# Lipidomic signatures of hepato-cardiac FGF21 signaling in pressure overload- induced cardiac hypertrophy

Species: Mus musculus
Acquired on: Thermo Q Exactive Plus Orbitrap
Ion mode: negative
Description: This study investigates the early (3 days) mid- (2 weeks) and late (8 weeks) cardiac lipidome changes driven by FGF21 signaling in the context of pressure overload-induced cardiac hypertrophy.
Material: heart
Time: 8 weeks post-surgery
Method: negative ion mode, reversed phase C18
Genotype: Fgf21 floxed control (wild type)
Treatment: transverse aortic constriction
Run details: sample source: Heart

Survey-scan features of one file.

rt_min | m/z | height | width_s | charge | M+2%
16.83 | 465.0182 | 9.3e4 | 106 | - | -
16.84 | 158.8919 | 2.8e5 | 10 | - | -
16.84 | 445.0121 | 6.2e4 | 13 | - | -
16.84 | 255.0062 | 6.1e4 | 7 | - | -
16.84 | 395.0156 | 6.1e4 | 11 | - | -
16.87 | 182.9865 | 8.1e4 | 153 | - | -
16.87 | 161.8883 | 6.0e4 | 55 | - | -
16.88 | 176.8584 | 2.9e5 | 22 | - | -
16.88 | 301.0120 | 8.6e4 | 87 | - | -
16.88 | 212.9974 | 7.8e4 | 11 | - | -
16.88 | 252.9906 | 6.2e4 | 56 | - | -
16.89 | 589.0322 | 6.7e4 | 45 | - | -
16.89 | 764.6082 | 6.3e4 | 14 | - | -
16.90 | 208.8485 | 1.9e5 | 116 | - | -
16.90 | 241.0104 | 1.3e5 | 36 | - | -
16.90 | 273.0170 | 1.0e5 | 144 | - | -
16.90 | 399.0105 | 8.2e4 | 45 | - | -
16.90 | 257.0053 | 7.3e4 | 33 | - | -
16.91 | 230.9313 | 1.0e5 | 86 | - | -
16.91 | 333.0187 | 8.8e4 | 70 | - | -
16.91 | 433.0122 | 8.1e4 | 88 | - | -
16.91 | 232.9841 | 7.2e4 | 41 | - | -
16.91 | 245.0041 | 6.4e4 | 8 | - | -
16.92 | 221.0242 | 7.6e4 | 84 | - | -
16.92 | 467.0343 | 6.3e4 | 45 | - | -
16.93 | 176.8584 | 3.0e5 | 8 | - | -
16.96 | 212.9974 | 6.8e4 | 11 | - | -
16.96 | 230.9881 | 6.6e4 | 21 | - | -
16.96 | 581.5273 | 6.5e4 | 9 | - | -
16.96 | 174.8279 | 6.0e4 | 6 | - | -
16.98 | 726.6464 | 7.2e4 | 13 | - | -
17.00 | 158.8919 | 2.9e5 | 15 | - | -
17.00 | 238.9321 | 7.6e4 | 116 | - | -
17.00 | 395.0155 | 6.2e4 | 40 | - | -
17.00 | 276.9917 | 6.0e4 | 43 | - | -
17.05 | 176.8584 | 2.8e5 | 4 | - | -
17.05 | 435.0278 | 6.1e4 | 192 | - | -
17.08 | 307.0026 | 8.0e4 | 53 | - | -
17.08 | 319.8176 | 6.9e4 | 84 | - | -
17.09 | 218.8774 | 1.0e5 | 10 | - | -
17.09 | 224.9952 | 9.1e4 | 19 | - | -
17.09 | 230.9880 | 6.7e4 | 12 | - | -
17.09 | 160.9727 | 6.1e4 | 5 | - | -
17.09 | 1027.8685 | 6.1e4 | 9 | - | -
17.15 | 289.0120 | 8.8e4 | 17 | - | -
17.15 | 212.9974 | 7.1e4 | 12 | - | -
17.17 | 599.0356 | 6.1e4 | 24 | - | -
17.18 | 218.8772 | 9.7e4 | 3 | - | -
17.20 | 455.0145 | 9.3e4 | 253 | - | -
17.20 | 641.0453 | 8.8e4 | 63 | - | -
17.20 | 261.7754 | 7.1e4 | 135 | - | -
17.20 | 615.0467 | 7.0e4 | 201 | - | -
17.20 | 230.9879 | 6.6e4 | 11 | - | -
17.20 | 569.0245 | 6.5e4 | 74 | - | -
17.20 | 427.0215 | 6.3e4 | 31 | - | -
17.20 | 749.0648 | 6.2e4 | 5 | - | -
17.20 | 515.0522 | 6.1e4 | 23 | - | -
17.21 | 453.0185 | 8.5e4 | 81 | - | -
17.25 | 218.8774 | 1.0e5 | 9 | - | -
17.33 | 212.9973 | 8.4e4 | 14 | - | -
17.33 | 264.9909 | 6.7e4 | 63 | - | -
17.33 | 509.0445 | 6.4e4 | 89 | - | -
17.34 | 230.9881 | 6.0e4 | 9 | - | -
17.35 | 611.0345 | 6.8e4 | 178 | - | -
17.37 | 158.8919 | 2.7e5 | 18 | - | -
17.37 | 308.9983 | 7.0e4 | 158 | - | -
17.39 | 319.0027 | 7.7e4 | 114 | - | -
17.41 | 205.0086 | 6.3e4 | 14 | - | -
17.41 | 521.0444 | 6.2e4 | 12 | - | -
17.42 | 591.0481 | 6.4e4 | 62 | - | -
17.44 | 230.9883 | 6.5e4 | 9 | - | -
17.45 | 843.5937 | 9.6e4 | 113 | - | -
17.45 | 218.8773 | 9.1e4 | 8 | - | -
17.45 | 429.0371 | 6.3e4 | 31 | - | -
17.46 | 263.7725 | 6.7e4 | 129 | - | -
17.48 | 623.0544 | 5.9e4 | 23 | - | -
17.49 | 236.9954 | 8.4e4 | 368 | - | -
17.52 | 158.8919 | 2.3e5 | 6 | - | -
17.53 | 192.9885 | 1.2e5 | 173 | - | -
17.54 | 176.8584 | 3.0e5 | 24 | - | -
17.54 | 160.8409 | 8.5e4 | 80 | - | -
17.54 | 218.8774 | 7.9e4 | 8 | - | -
17.54 | 643.0412 | 6.7e4 | 108 | - | -
17.54 | 657.0571 | 6.5e4 | 84 | - | -
17.55 | 150.8883 | 2.0e5 | 137 | - | -
17.55 | 199.8501 | 1.2e5 | 3 | - | -
17.55 | 212.9974 | 7.8e4 | 9 | - | -
17.55 | 527.0153 | 6.2e4 | 55 | - | -
17.56 | 397.0312 | 7.2e4 | 111 | - | -
17.56 | 517.0313 | 6.1e4 | 7 | - | -
17.57 | 645.0578 | 7.3e4 | 20 | - | -
17.58 | 483.0459 | 6.0e4 | 34 | - | -
17.60 | 158.8919 | 2.5e5 | 8 | - | -
17.60 | 746.6153 | 1.2e5 | 15 | - | -
17.61 | 501.0365 | 9.0e4 | 158 | - | -
17.63 | 245.0042 | 6.4e4 | 40 | - | -
17.64 | 199.8502 | 1.2e5 | 8 | - | -
17.64 | 162.8379 | 6.7e4 | 162 | - | -
17.66 | 218.8772 | 8.4e4 | 12 | - | -
17.67 | 399.0106 | 7.0e4 | 36 | - | -
17.70 | 158.8919 | 2.2e5 | 10 | - | -
17.70 | 245.0042 | 6.3e4 | 9 | - | -
17.74 | 199.8502 | 1.1e5 | 10 | - | -
17.79 | 477.0183 | 6.7e4 | 24 | - | -
17.82 | 212.9974 | 7.3e4 | 28 | - | -
17.82 | 230.9879 | 6.3e4 | 10 | - | -
17.84 | 218.8773 | 8.3e4 | 8 | - | -
17.85 | 176.8584 | 2.7e5 | 36 | - | -
17.85 | 383.0156 | 9.5e4 | 285 | - | -
17.85 | 597.0559 | 6.7e4 | 62 | - | -
17.85 | 531.0470 | 6.5e4 | 10 | - | -
17.86 | 499.0409 | 6.2e4 | 42 | - | -
17.88 | 158.8919 | 2.1e5 | 3 | - | -
17.89 | 152.8854 | 9.1e4 | 131 | - | -
17.91 | 199.8502 | 1.3e5 | 6 | - | -
17.93 | 859.5888 | 2.0e5 | 131 | - | -
17.93 | 431.0164 | 6.7e4 | 167 | - | -
17.93 | 230.1031 | 6.5e4 | 64 | - | -
17.93 | 255.0262 | 6.3e4 | 42 | - | -
17.94 | 417.0175 | 6.4e4 | 35 | - | -
17.94 | 445.0323 | 6.0e4 | 14 | - | -
17.95 | 180.9907 | 6.1e4 | 7 | - | -
17.97 | 226.9944 | 9.4e4 | 89 | - | -
17.98 | 158.8919 | 2.1e5 | 14 | - | -
17.98 | 469.0296 | 9.3e4 | 95 | - | -
17.98 | 199.8501 | 8.6e4 | 8 | - | -
17.98 | 218.8773 | 8.3e4 | 40 | - | -
17.98 | 230.9883 | 8.2e4 | 12 | - | -
17.98 | 481.0132 | 6.7e4 | 67 | - | -
17.98 | 509.0246 | 6.6e4 | 18 | - | -
17.98 | 295.1377 | 6.3e4 | 23 | - | -
17.98 | 397.0113 | 6.2e4 | 35 | - | -
17.98 | 449.0238 | 6.2e4 | 63 | - | -
18.09 | 423.0082 | 7.4e4 | 20 | - | -
18.09 | 413.0060 | 6.4e4 | 47 | - | -
18.14 | 230.9876 | 6.1e4 | 6 | - | -
18.14 | 623.0347 | 6.1e4 | 12 | - | -
18.15 | 183.0084 | 6.2e4 | 9 | - | -
18.16 | 222.9995 | 8.4e4 | 41 | - | -
18.17 | 633.0581 | 6.1e4 | 10 | - | -
18.18 | 158.8919 | 1.9e5 | 21 | - | -
18.18 | 193.8147 | 7.0e4 | 11 | - | -
18.19 | 176.8584 | 2.7e5 | 3 | - | -
18.19 | 373.0110 | 1.1e5 | 107 | - | -
18.19 | 597.0190 | 6.0e4 | 87 | - | -
18.21 | 230.9879 | 6.6e4 | 9 | - | -
18.22 | 176.8583 | 2.7e5 | 2 | - | -
18.22 | 655.0610 | 6.3e4 | 60 | - | -
18.24 | 423.0082 | 7.0e4 | 50 | - | -
18.24 | 187.9409 | 6.8e4 | 121 | - | -
18.24 | 421.0123 | 6.3e4 | 27 | - | -
18.24 | 385.0314 | 6.1e4 | 31 | - | -
18.25 | 860.5918 | 1.3e5 | 131 | 1 | -
18.25 | 162.9977 | 9.9e4 | 70 | - | -
18.25 | 199.8501 | 8.6e4 | 11 | - | -
18.25 | 207.0044 | 8.3e4 | 128 | - | -
18.25 | 212.9974 | 7.9e4 | 30 | - | -
18.25 | 391.0025 | 7.2e4 | 83 | - | -
18.25 | 541.0311 | 7.1e4 | 77 | - | -
18.25 | 675.0477 | 6.9e4 | 167 | - | -
18.25 | 367.0206 | 6.9e4 | 47 | - | -
18.25 | 483.0459 | 6.8e4 | 15 | - | -
18.25 | 623.0544 | 6.6e4 | 52 | - | -
18.25 | 245.0043 | 6.2e4 | 54 | - | -
18.26 | 268.9858 | 7.7e4 | 52 | - | -
18.29 | 844.5967 | 6.1e4 | 99 | - | -
18.33 | 219.0045 | 7.4e4 | 156 | - | -
18.33 | 347.0139 | 6.1e4 | 17 | - | -
18.36 | 230.9882 | 6.9e4 | 8 | - | -
18.37 | 175.0867 | 7.0e4 | 55 | - | -
18.37 | 425.2587 | 5.9e4 | 17 | - | -
18.38 | 176.8584 | 2.6e5 | 36 | - | -
18.38 | 653.0450 | 6.7e4 | 29 | - | -
18.40 | 199.8500 | 7.3e4 | 7 | - | -
18.46 | 447.0278 | 8.1e4 | 65 | - | -
18.48 | 417.0371 | 6.0e4 | 13 | - | -
18.50 | 453.0186 | 6.9e4 | 75 | - | -
18.51 | 589.0321 | 6.1e4 | 40 | - | -
18.52 | 199.8503 | 6.7e4 | 27 | - | -
18.54 | 577.0321 | 8.0e4 | 78 | - | -
18.54 | 593.0439 | 7.4e4 | 151 | - | -
18.54 | 427.0215 | 6.7e4 | 18 | - | -
18.54 | 230.9882 | 6.5e4 | 8 | - | -
18.54 | 276.9917 | 6.3e4 | 109 | - | -
18.54 | 183.0089 | 6.1e4 | 7 | - | -
18.54 | 517.0311 | 6.1e4 | 65 | - | -
18.55 | 410.1625 | 2.3e5 | 102 | - | -
18.55 | 747.6097 | 1.3e5 | 57 | - | -
18.55 | 621.0383 | 8.0e4 | 35 | - | -
18.55 | 356.9996 | 7.8e4 | 34 | - | -
18.57 | 337.0299 | 9.7e4 | 71 | - | -
18.57 | 561.0375 | 7.9e4 | 30 | - | -
18.57 | 313.1761 | 6.9e4 | 37 | - | -
18.61 | 327.1919 | 1.0e5 | 47 | - | -
18.61 | 583.0400 | 7.6e4 | 81 | - | -
18.61 | 271.9967 | 6.7e4 | 10 | - | -
18.61 | 417.0175 | 6.6e4 | 23 | - | -
18.61 | 563.0538 | 6.1e4 | 9 | - | -
18.62 | 742.6327 | 2.3e5 | 66 | - | -
18.62 | 353.2162 | 1.3e5 | 78 | - | -
18.62 | 382.1314 | 1.0e5 | 69 | - | -
18.62 | 659.3433 | 9.8e4 | 34 | - | -
18.62 | 183.0088 | 6.1e4 | 3 | - | -
18.63 | 365.0249 | 8.5e4 | 105 | - | -
18.63 | 609.0388 | 7.4e4 | 194 | - | -
18.63 | 175.0503 | 7.0e4 | 19 | - | -
18.64 | 507.0285 | 6.3e4 | 84 | - | -
18.66 | 395.0354 | 6.8e4 | 11 | - | -
18.66 | 705.0578 | 6.8e4 | 18 | - | -
18.67 | 165.0658 | 8.7e4 | 25 | - | -
18.67 | 451.0029 | 6.2e4 | 26 | - | -
18.68 | 206.9879 | 6.0e4 | 15 | - | -
18.70 | 326.1843 | 1.5e5 | 35 | - | -
18.70 | 266.1515 | 1.1e5 | 55 | - | -
18.70 | 519.0271 | 9.9e4 | 34 | - | -
18.70 | 673.3589 | 8.7e4 | 36 | - | -
18.71 | 341.1964 | 1.4e5 | 47 | - | -
18.71 | 381.2325 | 1.2e5 | 53 | - | -
18.71 | 485.0250 | 6.9e4 | 36 | - | -
18.71 | 433.0488 | 6.2e4 | 32 | - | -
18.71 | 569.0244 | 6.1e4 | 63 | - | -
18.71 | 155.8645 | 6.1e4 | 17 | - | -
18.71 | 481.0299 | 6.0e4 | 5 | - | -
18.72 | 289.0120 | 8.0e4 | 95 | - | -
18.72 | 353.0049 | 6.7e4 | 112 | - | -
18.72 | 599.0351 | 6.2e4 | 5 | - | -
18.73 | 424.1784 | 1.3e5 | 53 | - | -
18.73 | 183.0088 | 7.2e4 | 7 | - | -
18.74 | 254.0058 | 7.8e4 | 147 | - | -
18.74 | 1045.8613 | 7.3e4 | 47 | - | -
18.74 | 401.0429 | 7.3e4 | 16 | - | -
18.74 | 667.0610 | 5.9e4 | 18 | - | -
18.75 | 764.6079 | 1.1e5 | 60 | - | -
18.76 | 317.0062 | 7.0e4 | 12 | - | -
18.76 | 307.1955 | 6.8e4 | 44 | - | -
18.77 | 746.6077 | 2.8e5 | 29 | - | -
18.77 | 312.1676 | 9.8e4 | 55 | - | -
18.77 | 181.0530 | 9.7e4 | 78 | - | -
18.77 | 354.2047 | 6.8e4 | 21 | - | -
18.77 | 427.0416 | 6.6e4 | 16 | - | -
18.77 | 735.5828 | 6.3e4 | 38 | - | -
18.77 | 224.9952 | 6.3e4 | 48 | - | -
18.77 | 575.0531 | 6.0e4 | 62 | - | -
18.78 | 297.1468 | 3.0e5 | 88 | - | -
18.78 | 309.1748 | 2.9e5 | 46 | - | -
18.78 | 645.3277 | 7.7e4 | 39 | - | -
18.78 | 1025.7978 | 7.4e4 | 25 | - | -
18.78 | 467.0140 | 6.3e4 | 12 | - | -
18.78 | 695.0546 | 6.1e4 | 6 | - | -
18.79 | 327.1808 | 2.5e5 | 46 | - | -
18.79 | 371.0152 | 8.6e4 | 72 | - | -
18.79 | 183.0090 | 8.5e4 | 7 | - | -
18.79 | 425.2588 | 6.8e4 | 26 | - | -
18.79 | 421.0122 | 6.1e4 | 12 | - | -
18.80 | 207.0114 | 2.3e5 | 68 | - | -
18.80 | 1044.8580 | 1.1e5 | 38 | - | -
18.80 | 559.0415 | 8.6e4 | 80 | - | -
18.80 | 1011.7823 | 6.6e4 | 37 | - | -
18.80 | 839.6200 | 6.6e4 | 82 | - | -
18.80 | 709.6478 | 6.5e4 | 17 | - | -
18.81 | 279.1638 | 3.4e5 | 63 | - | -
18.81 | 353.2010 | 2.2e5 | 74 | - | -
18.81 | 743.6362 | 1.3e5 | 52 | - | -
18.81 | 323.1693 | 7.4e4 | 81 | - | -
18.81 | 1027.8677 | 7.2e4 | 102 | - | -
18.81 | 411.0946 | 7.0e4 | 36 | - | -
18.83 | 397.2271 | 1.3e5 | 34 | - | -
18.83 | 299.1491 | 1.2e5 | 48 | - | -
18.83 | 581.5273 | 1.1e5 | 13 | - | -
18.83 | 615.0467 | 7.3e4 | 45 | - | -
18.83 | 341.2071 | 6.6e4 | 33 | - | -
18.83 | 607.0231 | 6.2e4 | 11 | - | -
18.83 | 417.0174 | 6.0e4 | 17 | - | -
18.83 | 607.0599 | 6.0e4 | 23 | - | -
18.83 | 467.0342 | 6.0e4 | 18 | - | -
18.84 | 210.8480 | 2.6e5 | 7 | - | -
18.84 | 389.0062 | 7.3e4 | 132 | - | -
18.84 | 483.0458 | 6.1e4 | 43 | - | -
18.85 | 293.1798 | 3.3e5 | 44 | - | -
18.85 | 242.1761 | 7.9e4 | 39 | - | -
18.85 | 367.2320 | 7.6e4 | 50 | - | -
18.85 | 541.0510 | 6.8e4 | 66 | - | -
18.85 | 451.0394 | 6.5e4 | 19 | - | -
18.85 | 309.1537 | 6.1e4 | 30 | - | -
18.85 | 549.0379 | 6.0e4 | 38 | - | -
18.87 | 729.6164 | 3.2e5 | 29 | - | -
18.87 | 332.9985 | 7.5e4 | 17 | - | -
18.88 | 609.5582 | 9.4e4 | 18 | - | -
18.88 | 425.1104 | 7.7e4 | 53 | - | -
18.88 | 726.6471 | 6.1e4 | 8 | - | -
18.89 | 298.1567 | 3.8e5 | 112 | - | -
18.89 | 337.2064 | 1.5e5 | 37 | - | -
18.89 | 279.1717 | 1.3e5 | 32 | - | -
18.89 | 513.0193 | 8.2e4 | 63 | - | -
18.89 | 214.0980 | 8.0e4 | 48 | - | -
18.89 | 183.0078 | 7.1e4 | 13 | - | -
18.89 | 429.0372 | 6.2e4 | 80 | - | -
18.89 | 337.1852 | 6.0e4 | 14 | - | -
18.90 | 730.6202 | 1.9e5 | 21 | - | -
18.90 | 230.9883 | 7.2e4 | 9 | - | -
18.90 | 587.0359 | 6.8e4 | 22 | - | -
18.90 | 601.0310 | 6.3e4 | 31 | - | -
18.91 | 633.0378 | 6.7e4 | 44 | - | -
18.91 | 701.5850 | 6.0e4 | 19 | - | -
18.93 | 627.0293 | 9.1e4 | 42 | - | -
18.93 | 401.0061 | 9.0e4 | 373 | - | -
18.93 | 333.0187 | 8.0e4 | 23 | - | -
18.93 | 477.0383 | 7.9e4 | 18 | - | -
18.93 | 595.0232 | 7.6e4 | 34 | - | -
18.93 | 208.8487 | 7.5e4 | 5 | - | -
18.93 | 509.0444 | 7.4e4 | 24 | - | -
18.93 | 631.0423 | 7.0e4 | 5 | - | -
18.93 | 425.0264 | 6.9e4 | 5 | - | -
18.93 | 619.0431 | 6.2e4 | 7 | - | -
18.93 | 459.0482 | 6.1e4 | 5 | - | -
18.95 | 243.0774 | 2.5e5 | 91 | - | -
18.95 | 381.0203 | 1.4e5 | 9 | - | -
18.95 | 212.9975 | 1.2e5 | 14 | - | -
18.95 | 159.0845 | 1.0e5 | 37 | - | -
18.95 | 257.0054 | 8.7e4 | 14 | - | -
18.95 | 262.9952 | 8.7e4 | 96 | - | -
18.95 | 591.0479 | 7.5e4 | 26 | - | -
18.95 | 205.0976 | 7.3e4 | 11 | - | -
18.95 | 573.0576 | 6.3e4 | 7 | - | -
18.95 | 639.0665 | 6.0e4 | 8 | - | -
18.96 | 399.0106 | 1.0e5 | 8 | - | -
18.96 | 445.0323 | 1.0e5 | 8 | - | -
18.96 | 495.0290 | 9.4e4 | 11 | - | -
18.96 | 377.0090 | 7.2e4 | 4 | - | -
18.96 | 359.0184 | 7.0e4 | 3 | - | -
18.96 | 319.0027 | 6.5e4 | 14 | - | -
18.96 | 407.0356 | 6.3e4 | 10 | - | -
18.96 | 657.0570 | 6.2e4 | 84 | - | -
18.96 | 459.0113 | 6.2e4 | 4 | - | -
18.96 | 397.0313 | 6.1e4 | 13 | - | -
18.96 | 563.0166 | 6.0e4 | 35 | - | -
18.97 | 317.0072 | 1.5e5 | 6 | - | -
18.97 | 194.9880 | 1.3e5 | 6 | - | -
18.97 | 331.0232 | 1.2e5 | 5 | - | -
18.97 | 463.0230 | 9.3e4 | 35 | - | -
18.97 | 431.0168 | 9.1e4 | 9 | - | -
18.97 | 255.0264 | 8.4e4 | 6 | - | -
18.97 | 154.9914 | 8.4e4 | 6 | - | -
18.97 | 334.9980 | 8.2e4 | 6 | - | -
18.97 | 230.9883 | 8.0e4 | 3 | - | -
18.97 | 195.0067 | 7.6e4 | 15 | - | -
18.97 | 221.0927 | 7.5e4 | 21 | - | -
18.97 | 300.1571 | 7.3e4 | 9 | - | -
18.97 | 180.9908 | 7.0e4 | 15 | - | -
18.97 | 589.0324 | 6.4e4 | 19 | - | -
18.97 | 385.0118 | 6.4e4 | 6 | - | -
18.97 | 302.9914 | 6.0e4 | 4 | - | -
18.97 | 409.0150 | 6.0e4 | 7 | - | -
18.97 | 279.0101 | 5.9e4 | 5 | - | -
18.98 | 187.9410 | 4.3e5 | 5 | - | -
18.98 | 267.0102 | 1.9e5 | 5 | - | -
18.98 | 265.1198 | 1.6e5 | 8 | - | -
18.98 | 285.0008 | 1.6e5 | 5 | - | -
18.98 | 258.1098 | 1.5e5 | 6 | - | -
18.98 | 349.0137 | 1.5e5 | 7 | - | -
18.98 | 212.1034 | 1.5e5 | 39 | - | -
18.98 | 252.9943 | 1.4e5 | 3 | - | -
18.98 | 235.0033 | 1.4e5 | 5 | - | -
18.98 | 413.0263 | 1.3e5 | 8 | - | -
18.98 | 206.1292 | 1.3e5 | 9 | - | -
18.98 | 363.0297 | 1.3e5 | 7 | - | -
18.98 | 299.0165 | 1.2e5 | 6 | - | -
18.98 | 186.9979 | 1.2e5 | 160 | - | -
18.98 | 220.9875 | 1.2e5 | 3 | - | -
18.98 | 200.9973 | 1.2e5 | 16 | - | -
18.98 | 202.9966 | 1.0e5 | 3 | - | -
18.98 | 367.0043 | 1.0e5 | 14 | - | -
18.98 | 395.0357 | 1.0e5 | 9 | - | -
18.98 | 249.0193 | 9.1e4 | 4 | - | -
18.98 | 209.0036 | 8.7e4 | 21 | - | -
18.98 | 230.1032 | 8.7e4 | 12 | - | -
18.98 | 239.0146 | 8.0e4 | 18 | - | -
18.98 | 267.0065 | 7.7e4 | 59 | - | -
18.98 | 481.0132 | 7.5e4 | 16 | - | -
18.98 | 165.0659 | 7.5e4 | 9 | - | -
18.98 | 345.0388 | 7.2e4 | 7 | - | -
18.98 | 411.0108 | 7.2e4 | 6 | - | -
18.98 | 271.0214 | 7.1e4 | 22 | - | -
18.98 | 210.1242 | 6.9e4 | 12 | - | -
18.98 | 245.0044 | 6.9e4 | 18 | - | -
18.98 | 203.0819 | 6.7e4 | 15 | - | -
18.98 | 343.0219 | 6.6e4 | 11 | - | -
18.98 | 274.9961 | 6.5e4 | 151 | - | -
18.98 | 183.1130 | 6.3e4 | 11 | - | -
18.98 | 523.0233 | 6.2e4 | 12 | - | -
18.98 | 313.0324 | 6.2e4 | 8 | - | -
18.98 | 521.0446 | 6.1e4 | 14 | - | -
18.99 | 206.9721 | 2.4e5 | 3 | - | -
18.99 | 190.0865 | 2.1e5 | 7 | - | -
18.99 | 195.8544 | 1.8e5 | 3 | - | -
18.99 | 160.9104 | 1.7e5 | 3 | - | -
18.99 | 158.9107 | 1.7e5 | 3 | - | -
18.99 | 167.8765 | 1.6e5 | 4 | - | -
18.99 | 286.1414 | 1.4e5 | 8 | - | -
18.99 | 201.0874 | 1.3e5 | 8 | - | -
